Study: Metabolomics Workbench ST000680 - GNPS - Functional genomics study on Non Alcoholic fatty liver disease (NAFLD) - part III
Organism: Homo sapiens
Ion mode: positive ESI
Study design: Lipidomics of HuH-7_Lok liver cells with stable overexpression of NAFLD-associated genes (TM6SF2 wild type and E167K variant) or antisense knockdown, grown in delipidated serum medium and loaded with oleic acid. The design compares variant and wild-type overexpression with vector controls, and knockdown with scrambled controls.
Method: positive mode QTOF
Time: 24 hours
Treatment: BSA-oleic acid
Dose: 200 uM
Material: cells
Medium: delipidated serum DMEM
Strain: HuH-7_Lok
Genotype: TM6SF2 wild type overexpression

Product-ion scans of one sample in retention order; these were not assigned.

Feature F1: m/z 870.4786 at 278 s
# m/e | I(rel)
241.161 | 21
434.152 | 19
588.324 | 50
674.391 | 17
724.403 | 18
770.440 | 19
814.428 | 80
826.487 | 129
852.590 | 24
870.477 | 1000

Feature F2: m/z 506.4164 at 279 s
# m/e | I(rel)
88.111 | 593
321.028 | 65
377.186 | 129
433.146 | 275
433.265 | 79
471.223 | 82
489.230 | 146
489.302 | 633
489.322 | 94
506.418 | 1000

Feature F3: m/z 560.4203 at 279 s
# m/e | I(rel)
88.113 | 143
153.124 | 12
229.188 | 15
287.176 | 50
525.400 | 168
560.425 | 1000

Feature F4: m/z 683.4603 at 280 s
# m/e | I(rel)
500.441 | 58
510.184 | 89
511.189 | 138
566.245 | 54
567.253 | 142
621.310 | 43
622.312 | 184
623.315 | 1000
624.433 | 92

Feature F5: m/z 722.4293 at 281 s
# m/e | I(rel)
102.129 | 214
509.182 | 32
565.246 | 22
621.307 | 447
722.424 | 1000

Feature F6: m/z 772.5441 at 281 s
# m/e | I(rel)
184.072 | 125
589.478 | 46
621.305 | 7
631.496 | 5
654.422 | 5
713.466 | 34
754.535 | 153
772.545 | 1000

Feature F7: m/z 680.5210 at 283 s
# m/e | I(rel)
59.063 | 388
184.073 | 202
335.177 | 39
453.123 | 49
509.183 | 237
565.246 | 174
621.310 | 1000
622.312 | 46
678.187 | 38
680.522 | 259

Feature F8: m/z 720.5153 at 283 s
# m/e | I(rel)
100.113 | 65
184.073 | 216
185.079 | 16
509.186 | 11
579.497 | 15
605.557 | 13
621.309 | 97
660.274 | 12
702.585 | 12
720.514 | 1000

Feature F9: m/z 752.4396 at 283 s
# m/e | I(rel)
86.099 | 15
132.138 | 447
184.074 | 105
185.077 | 17
734.547 | 18
752.436 | 1000

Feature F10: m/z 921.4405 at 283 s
# m/e | I(rel)
301.141 | 142
643.290 | 1000
921.444 | 625

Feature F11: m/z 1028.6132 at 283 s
# m/e | I(rel)
509.189 | 40
565.245 | 63
621.309 | 1000
638.334 | 549
1028.600 | 233

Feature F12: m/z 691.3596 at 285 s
# m/e | I(rel)
69.048 | 6
71.063 | 119
184.074 | 20
301.136 | 28
413.267 | 54
691.359 | 1000

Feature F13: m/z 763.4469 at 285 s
# m/e | I(rel)
143.118 | 154
143.154 | 1000
184.074 | 127
311.259 | 114
312.265 | 139
337.274 | 173
338.274 | 120
703.309 | 220
746.514 | 169
763.455 | 690

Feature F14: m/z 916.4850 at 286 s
# m/e | I(rel)
509.185 | 66
565.247 | 100
621.309 | 1000
638.333 | 532

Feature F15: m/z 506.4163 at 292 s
# m/e | I(rel)
88.113 | 623
377.187 | 77
433.151 | 21
433.235 | 19
433.256 | 19
489.316 | 135
506.418 | 1000

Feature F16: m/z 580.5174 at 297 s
# m/e | I(rel)
85.101 | 11
133.082 | 34
141.171 | 14
177.108 | 15
283.176 | 49
301.139 | 269
302.142 | 222
423.335 | 54
563.490 | 17
580.511 | 1000

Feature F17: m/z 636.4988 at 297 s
# m/e | I(rel)
88.114 | 20
184.073 | 208
184.094 | 9
521.445 | 10
521.454 | 24
576.275 | 25
636.490 | 1000

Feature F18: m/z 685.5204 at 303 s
# m/e | I(rel)
480.453 | 60
496.408 | 33
502.457 | 78
544.442 | 77
626.432 | 64
626.455 | 174
644.269 | 92
644.295 | 267
644.324 | 28
685.514 | 1000

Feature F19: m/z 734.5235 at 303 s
# m/e | I(rel)
184.073 | 217
185.077 | 46
675.543 | 88
676.542 | 1000
734.528 | 288

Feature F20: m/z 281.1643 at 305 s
# m/e | I(rel)
121.030 | 30
149.023 | 477
150.025 | 716
151.027 | 1000
205.085 | 41
206.086 | 55
207.089 | 164
281.165 | 231

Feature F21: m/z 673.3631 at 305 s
# m/e | I(rel)
184.071 | 430
394.316 | 314
548.036 | 494
638.509 | 1000
673.372 | 890

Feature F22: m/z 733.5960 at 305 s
# m/e | I(rel)
184.072 | 235
675.540 | 1000
733.589 | 251

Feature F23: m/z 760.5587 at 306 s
# m/e | I(rel)
184.073 | 200
601.514 | 48
619.510 | 42
702.503 | 1000
742.541 | 42
760.564 | 939

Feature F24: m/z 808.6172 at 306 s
# m/e | I(rel)
184.073 | 186
337.272 | 44
339.285 | 53
623.501 | 1000
749.466 | 61
750.492 | 47
750.563 | 898
790.539 | 42

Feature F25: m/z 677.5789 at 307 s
# m/e | I(rel)
184.073 | 1000
185.076 | 362
186.078 | 153
659.534 | 44

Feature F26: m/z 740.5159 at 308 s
# m/e | I(rel)
184.073 | 128
339.307 | 7
599.459 | 9
599.498 | 19
599.526 | 12
681.380 | 54
681.409 | 25
682.529 | 10
728.553 | 7
740.516 | 1000

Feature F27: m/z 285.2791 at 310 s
# m/e | I(rel)
71.089 | 53
103.077 | 41
142.087 | 91
155.031 | 100
181.014 | 100
184.098 | 55
201.128 | 62
229.101 | 53
257.247 | 810
285.281 | 1000

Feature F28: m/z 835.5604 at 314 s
# m/e | I(rel)
184.072 | 74
219.174 | 42
308.125 | 39
364.186 | 41
492.473 | 34
575.507 | 110
775.477 | 39
776.573 | 63
777.574 | 1000
835.560 | 683

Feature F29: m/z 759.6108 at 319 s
# m/e | I(rel)
184.074 | 198
363.287 | 47
364.295 | 69
574.492 | 77
618.511 | 41
618.536 | 34
640.476 | 42
699.537 | 122
701.553 | 1000
759.612 | 155

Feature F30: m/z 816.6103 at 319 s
# m/e | I(rel)
184.073 | 246
339.288 | 1000
340.294 | 268
341.296 | 147
362.279 | 242
363.288 | 982
627.524 | 136
729.528 | 209
798.565 | 186
799.542 | 418

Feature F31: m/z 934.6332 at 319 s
# m/e | I(rel)
415.177 | 67
471.234 | 62
527.299 | 110
581.237 | 80
619.293 | 46
637.303 | 80
693.355 | 116
731.412 | 72
749.426 | 164
934.632 | 1000

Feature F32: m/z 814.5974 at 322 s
# m/e | I(rel)
184.073 | 46
337.275 | 60
339.289 | 1000
361.274 | 738
363.289 | 60
387.292 | 37
625.517 | 54
756.542 | 79
779.518 | 127
797.523 | 491

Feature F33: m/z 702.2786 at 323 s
# m/e | I(rel)
184.073 | 1000
185.078 | 122
640.465 | 44
677.559 | 84
699.539 | 126

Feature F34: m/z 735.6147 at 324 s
# m/e | I(rel)
184.073 | 236
339.289 | 58
340.299 | 62
549.488 | 60
550.487 | 516
677.558 | 1000

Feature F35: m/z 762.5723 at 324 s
# m/e | I(rel)
184.073 | 144
577.506 | 36
704.521 | 1000
762.569 | 290

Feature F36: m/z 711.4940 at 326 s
# m/e | I(rel)
528.472 | 569
652.464 | 1000

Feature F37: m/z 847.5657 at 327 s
# m/e | I(rel)
184.072 | 460
363.286 | 228
387.288 | 251
587.489 | 220
704.520 | 191
705.525 | 287
730.522 | 188
787.473 | 170
787.520 | 1000
789.575 | 230

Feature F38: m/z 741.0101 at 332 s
# m/e | I(rel)
184.072 | 585
681.440 | 344
705.536 | 316
726.496 | 341
728.514 | 446
730.536 | 1000
731.534 | 684
732.543 | 639
733.540 | 380
741.015 | 655

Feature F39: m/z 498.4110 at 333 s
# m/e | I(rel)
137.098 | 48
165.090 | 669
193.086 | 188
211.097 | 352
463.375 | 1000
498.416 | 408

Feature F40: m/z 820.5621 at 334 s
# m/e | I(rel)
184.071 | 103
339.290 | 35
596.478 | 27
625.514 | 146
693.436 | 29
731.552 | 30
733.552 | 68
752.510 | 66
762.559 | 32
820.558 | 1000

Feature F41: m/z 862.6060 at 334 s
# m/e | I(rel)
184.073 | 106
538.521 | 61
677.536 | 30
731.534 | 32
804.551 | 1000
862.602 | 366

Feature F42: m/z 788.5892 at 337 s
# m/e | I(rel)
184.073 | 140
730.535 | 1000
788.588 | 222

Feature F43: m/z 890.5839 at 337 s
# m/e | I(rel)
327.287 | 46
385.272 | 63
391.320 | 95
613.516 | 1000
873.548 | 197
890.576 | 257

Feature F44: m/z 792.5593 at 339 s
# m/e | I(rel)
184.074 | 81
339.289 | 1000
757.532 | 68
775.546 | 228
792.557 | 572

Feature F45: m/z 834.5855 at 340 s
# m/e | I(rel)
184.072 | 203
563.358 | 55
569.457 | 43
647.463 | 45
649.514 | 1000
675.445 | 67
676.433 | 35
676.462 | 75
719.554 | 34
752.513 | 334

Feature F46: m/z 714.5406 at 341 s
# m/e | I(rel)
184.073 | 129
285.249 | 16
531.501 | 16
571.467 | 30
572.472 | 58
573.476 | 418
655.487 | 44
655.511 | 14
714.534 | 1000

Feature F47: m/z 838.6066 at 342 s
# m/e | I(rel)
184.073 | 107
653.539 | 57
780.550 | 1000

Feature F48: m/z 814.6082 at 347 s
# m/e | I(rel)
184.073 | 122
629.539 | 30
756.552 | 1000
814.599 | 298

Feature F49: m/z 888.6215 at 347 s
# m/e | I(rel)
184.073 | 106
340.294 | 33
627.535 | 78
628.534 | 622
757.556 | 66
830.568 | 1000
888.610 | 423

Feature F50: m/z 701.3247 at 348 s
# m/e | I(rel)
184.078 | 244
559.475 | 45
559.484 | 89
560.471 | 1000

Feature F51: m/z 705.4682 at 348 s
# m/e | I(rel)
125.000 | 38
184.073 | 1000
185.076 | 472
186.077 | 216
687.568 | 77
703.321 | 44

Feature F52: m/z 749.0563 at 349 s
# m/e | I(rel)
184.077 | 690
186.076 | 217
476.311 | 232
502.325 | 315
520.495 | 693
563.509 | 324
573.479 | 1000
621.918 | 227
731.501 | 246
744.546 | 497

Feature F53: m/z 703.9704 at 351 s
# m/e | I(rel)
86.098 | 36
125.000 | 81
184.073 | 1000
685.562 | 72

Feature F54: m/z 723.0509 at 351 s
# m/e | I(rel)
184.073 | 82
502.498 | 91
503.497 | 30
520.511 | 86
521.513 | 46
551.498 | 19
682.431 | 25
693.511 | 94
720.534 | 19
723.045 | 1000

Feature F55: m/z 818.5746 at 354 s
# m/e | I(rel)
184.072 | 146
339.286 | 139
365.301 | 131
629.538 | 6
731.537 | 15
783.549 | 20
801.564 | 62
818.565 | 1000

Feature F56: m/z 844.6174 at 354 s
# m/e | I(rel)
184.072 | 101
340.295 | 46
390.307 | 55
756.561 | 47
757.553 | 242
785.447 | 64
810.592 | 45
826.593 | 71
827.553 | 59
844.605 | 1000

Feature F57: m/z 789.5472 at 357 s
# m/e | I(rel)
184.072 | 48
603.534 | 65
604.535 | 490
647.499 | 78
648.505 | 1000
706.536 | 36
731.537 | 327

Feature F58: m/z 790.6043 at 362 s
# m/e | I(rel)
184.073 | 140
369.351 | 37
732.552 | 1000
790.606 | 180

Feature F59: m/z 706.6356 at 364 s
# m/e | I(rel)
125.000 | 50
184.073 | 1000
185.076 | 319
704.331 | 48

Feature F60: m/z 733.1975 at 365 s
# m/e | I(rel)
86.098 | 33
125.000 | 72
184.073 | 1000
185.076 | 236
731.210 | 53

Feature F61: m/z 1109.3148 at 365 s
# m/e | I(rel)
184.072 | 79
571.467 | 63
695.448 | 46
706.592 | 43
720.549 | 61
732.551 | 1000
733.551 | 113
754.533 | 957
755.538 | 107
1109.313 | 408

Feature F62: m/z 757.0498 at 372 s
# m/e | I(rel)
184.073 | 1000
571.481 | 37
597.481 | 42
722.471 | 43
732.545 | 140
732.573 | 49
733.555 | 121
754.531 | 256
755.535 | 269
757.042 | 51

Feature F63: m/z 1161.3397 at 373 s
# m/e | I(rel)
184.071 | 119
758.571 | 689
759.567 | 352
780.552 | 480
781.553 | 419
782.563 | 675
783.569 | 125
804.543 | 301
805.533 | 121
1161.331 | 1000

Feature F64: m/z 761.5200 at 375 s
# m/e | I(rel)
184.073 | 1000
185.076 | 443
186.078 | 320
187.081 | 41
620.530 | 32
759.142 | 56

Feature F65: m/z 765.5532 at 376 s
# m/e | I(rel)
623.500 | 103
624.505 | 1000

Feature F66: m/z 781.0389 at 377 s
# m/e | I(rel)
184.070 | 177
575.520 | 171
597.483 | 1000
598.478 | 133
721.475 | 900
722.483 | 299
759.572 | 324
760.569 | 199
778.051 | 126
781.036 | 155

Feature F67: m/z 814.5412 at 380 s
# m/e | I(rel)
341.305 | 35
629.547 | 1000
673.515 | 122
814.552 | 843

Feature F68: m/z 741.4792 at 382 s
# m/e | I(rel)
313.274 | 108
314.277 | 90
599.501 | 186
600.503 | 1000

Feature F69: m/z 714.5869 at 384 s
# m/e | I(rel)
264.266 | 87
278.282 | 366
296.293 | 68
516.503 | 174
534.521 | 503
552.535 | 70
552.558 | 57
573.486 | 771
696.577 | 1000
714.582 | 514

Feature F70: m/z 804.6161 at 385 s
# m/e | I(rel)
184.072 | 145
649.520 | 70
746.563 | 1000

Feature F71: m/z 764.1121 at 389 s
# m/e | I(rel)
93.074 | 32
184.075 | 157
186.075 | 51
579.525 | 531
579.595 | 60
601.519 | 61
623.501 | 1000
625.514 | 186
736.545 | 45

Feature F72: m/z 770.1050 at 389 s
# m/e | I(rel)
184.074 | 113
339.285 | 45
340.286 | 37
341.292 | 56
601.504 | 30
626.520 | 223
627.521 | 293
628.526 | 1000
629.528 | 217

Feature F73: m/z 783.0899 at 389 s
# m/e | I(rel)
125.002 | 37
184.074 | 1000
185.077 | 59
599.497 | 41
735.577 | 69
757.564 | 46

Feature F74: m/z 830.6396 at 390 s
# m/e | I(rel)
184.072 | 163
602.520 | 36
630.551 | 81
771.499 | 58
772.579 | 1000
830.640 | 447

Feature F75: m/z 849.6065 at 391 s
# m/e | I(rel)
184.074 | 135
339.295 | 51
625.515 | 918
734.568 | 1000
748.524 | 58
748.547 | 35
834.604 | 32
849.607 | 314

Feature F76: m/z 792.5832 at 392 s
# m/e | I(rel)
184.073 | 141
607.554 | 57
651.531 | 1000
734.567 | 681

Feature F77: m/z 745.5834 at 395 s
# m/e | I(rel)
184.073 | 135
601.518 | 15
602.522 | 97
603.525 | 85
604.527 | 400
745.582 | 1000

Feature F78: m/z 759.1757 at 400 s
# m/e | I(rel)
184.073 | 1000
185.077 | 100

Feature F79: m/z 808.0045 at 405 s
# m/e | I(rel)
146.982 | 52
184.073 | 368
185.073 | 51
603.527 | 54
625.515 | 273
749.508 | 484
786.603 | 661
787.601 | 1000
788.601 | 322
788.638 | 60

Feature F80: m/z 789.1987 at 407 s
# m/e | I(rel)
124.999 | 38
184.073 | 1000
185.076 | 329
186.077 | 170
774.604 | 31
786.603 | 33

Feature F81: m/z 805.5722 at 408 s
# m/e | I(rel)
184.071 | 25
504.346 | 171
577.520 | 186
603.529 | 29
620.564 | 56
664.457 | 23
664.538 | 45
718.536 | 128
786.592 | 20
805.573 | 1000

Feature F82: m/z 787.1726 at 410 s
# m/e | I(rel)
125.000 | 58
184.072 | 1000
185.075 | 160
785.086 | 46

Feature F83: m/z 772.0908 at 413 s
# m/e | I(rel)
184.075 | 120
339.292 | 33
340.293 | 54
341.295 | 54
603.533 | 43
628.535 | 190
629.542 | 208
630.544 | 1000
631.544 | 174

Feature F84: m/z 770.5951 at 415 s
# m/e | I(rel)
341.302 | 53
342.307 | 58
343.310 | 33
627.531 | 135
628.536 | 211
629.538 | 1000

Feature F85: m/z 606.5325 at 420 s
# m/e | I(rel)
283.227 | 82
285.244 | 73
309.242 | 386
311.258 | 179
335.259 | 63
337.274 | 1000
339.289 | 258
363.289 | 38
571.470 | 859
589.481 | 334

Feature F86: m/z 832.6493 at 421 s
# m/e | I(rel)
184.073 | 134
691.566 | 170
774.599 | 1000

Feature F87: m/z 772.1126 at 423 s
# m/e | I(rel)
184.073 | 63
629.547 | 123
630.551 | 1000
631.554 | 521

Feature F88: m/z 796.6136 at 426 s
# m/e | I(rel)
184.073 | 104
653.549 | 36
654.549 | 65
655.555 | 444
796.602 | 1000

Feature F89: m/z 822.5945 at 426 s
# m/e | I(rel)
184.072 | 60
639.528 | 18
679.559 | 29
680.566 | 47
681.572 | 376
763.523 | 42
763.600 | 78
764.602 | 551
822.598 | 1000

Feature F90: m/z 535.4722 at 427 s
# m/e | I(rel)
252.268 | 80
253.272 | 88
264.268 | 932
265.272 | 1000
282.279 | 124
283.283 | 136
505.514 | 63
517.512 | 278

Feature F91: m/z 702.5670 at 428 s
# m/e | I(rel)
266.283 | 38
279.267 | 40
311.257 | 158
313.273 | 151
339.288 | 1000
364.260 | 470
390.277 | 87
392.292 | 87
462.295 | 60
561.520 | 366

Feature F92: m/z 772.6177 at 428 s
# m/e | I(rel)
184.073 | 143
629.545 | 107
630.550 | 161
631.554 | 1000

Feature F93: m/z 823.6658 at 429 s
# m/e | I(rel)
184.073 | 498
651.536 | 230
680.563 | 171
681.567 | 116
682.572 | 997
765.611 | 127
775.519 | 128
812.610 | 1000
813.624 | 142
814.627 | 104

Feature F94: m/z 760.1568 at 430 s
# m/e | I(rel)
184.073 | 1000
185.077 | 42
618.552 | 129
619.558 | 114

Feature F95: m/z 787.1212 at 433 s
# m/e | I(rel)
184.073 | 1000
185.076 | 105

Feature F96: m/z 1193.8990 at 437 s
# m/e | I(rel)
184.074 | 82
627.530 | 42
751.533 | 42
752.531 | 33
788.613 | 925
789.618 | 501
810.596 | 1000
811.599 | 523
812.596 | 63
1193.901 | 942

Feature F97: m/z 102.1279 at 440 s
# m/e | I(rel)
58.069 | 29
60.048 | 617
60.084 | 205
102.129 | 1000

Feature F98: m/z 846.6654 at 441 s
# m/e | I(rel)
184.073 | 124
705.582 | 215
788.615 | 1000

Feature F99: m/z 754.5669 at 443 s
# m/e | I(rel)
341.302 | 24
363.288 | 64
365.309 | 88
390.277 | 43
392.292 | 52
571.486 | 21
613.547 | 150
629.550 | 290
737.559 | 37
754.569 | 1000

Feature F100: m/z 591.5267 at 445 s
# m/e | I(rel)
261.220 | 64
271.241 | 52
285.239 | 162
289.251 | 63
311.261 | 56
313.270 | 146
339.289 | 896
499.447 | 142
517.464 | 46
573.487 | 1000

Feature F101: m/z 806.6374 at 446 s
# m/e | I(rel)
184.073 | 101
185.075 | 25
186.075 | 21
623.500 | 27
665.537 | 31
665.561 | 28
747.493 | 34
748.595 | 30
763.510 | 24
806.642 | 1000

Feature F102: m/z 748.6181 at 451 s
# m/e | I(rel)
184.073 | 220
605.551 | 13
606.549 | 26
607.556 | 180
748.614 | 1000

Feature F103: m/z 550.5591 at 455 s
# m/e | I(rel)
121.101 | 36
221.084 | 52
266.283 | 306
268.296 | 51
284.291 | 130
313.275 | 63
314.279 | 81
532.543 | 403
533.185 | 31
550.554 | 1000

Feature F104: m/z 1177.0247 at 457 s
# m/e | I(rel)
311.256 | 269
313.270 | 190
339.287 | 441
549.486 | 373
567.495 | 152
575.502 | 547
584.528 | 411
610.531 | 1000
610.576 | 142
1177.042 | 216

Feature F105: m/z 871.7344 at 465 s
# m/e | I(rel)
184.073 | 156
813.683 | 1000

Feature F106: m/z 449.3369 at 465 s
# m/e | I(rel)
59.064 | 561
368.340 | 46
449.340 | 1000

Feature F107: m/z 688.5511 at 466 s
# m/e | I(rel)
149.022 | 217
265.250 | 86
340.288 | 137
341.293 | 99
364.293 | 73
365.304 | 118
366.306 | 163
367.305 | 123
653.547 | 261
671.536 | 1000

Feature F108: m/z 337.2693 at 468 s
# m/e | I(rel)
55.058 | 16
59.063 | 294
81.073 | 30
93.073 | 42
95.091 | 38
109.101 | 15
121.103 | 27
245.224 | 58
263.240 | 43
337.273 | 1000

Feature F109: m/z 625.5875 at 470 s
# m/e | I(rel)
313.273 | 41
314.275 | 40
325.273 | 150
326.277 | 175
327.288 | 42
328.291 | 45
339.289 | 242
340.293 | 280
590.520 | 1000
608.526 | 78

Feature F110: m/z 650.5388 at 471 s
# m/e | I(rel)
314.277 | 134
327.290 | 202
339.287 | 217
351.293 | 159
365.301 | 182
381.300 | 442
545.452 | 136
615.530 | 1000
632.626 | 413
633.542 | 429

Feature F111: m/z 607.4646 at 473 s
# m/e | I(rel)
313.275 | 17
325.273 | 50
327.282 | 20
339.290 | 168
495.260 | 61
551.334 | 44
571.557 | 15
589.519 | 163
589.561 | 35
607.466 | 1000

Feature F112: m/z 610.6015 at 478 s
# m/e | I(rel)
311.257 | 385
313.275 | 227
326.306 | 37
337.274 | 89
339.289 | 501
341.304 | 172
575.502 | 1000
577.516 | 75
593.511 | 100

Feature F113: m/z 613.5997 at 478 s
# m/e | I(rel)
312.263 | 43
313.272 | 662
314.276 | 690
339.287 | 586
340.291 | 628
342.308 | 44
577.516 | 87
578.518 | 1000
580.100 | 37
596.529 | 118

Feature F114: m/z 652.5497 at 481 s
# m/e | I(rel)
327.290 | 52
328.292 | 81
353.268 | 159
381.301 | 362
547.471 | 76
575.501 | 113
617.538 | 240
634.622 | 90
635.545 | 88
652.557 | 1000

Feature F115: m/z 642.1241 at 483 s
# m/e | I(rel)
339.290 | 166
340.293 | 429
341.295 | 574
342.298 | 334
604.534 | 63
605.542 | 58
606.544 | 1000
607.543 | 330
624.551 | 91

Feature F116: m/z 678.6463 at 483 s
# m/e | I(rel)
59.063 | 121
339.290 | 186
340.292 | 365
341.297 | 198
378.308 | 255
379.312 | 156
643.554 | 831
660.649 | 232
661.562 | 645
678.646 | 1000

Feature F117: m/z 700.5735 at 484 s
# m/e | I(rel)
311.236 | 122
353.304 | 235
355.320 | 1000
365.307 | 203
377.303 | 513
385.275 | 274
391.326 | 175
618.497 | 85
665.549 | 817
683.556 | 738

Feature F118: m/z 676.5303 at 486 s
# m/e | I(rel)
205.195 | 30
285.257 | 122
303.268 | 203
325.273 | 38
339.289 | 948
377.305 | 716
391.320 | 45
641.550 | 1000
659.559 | 804
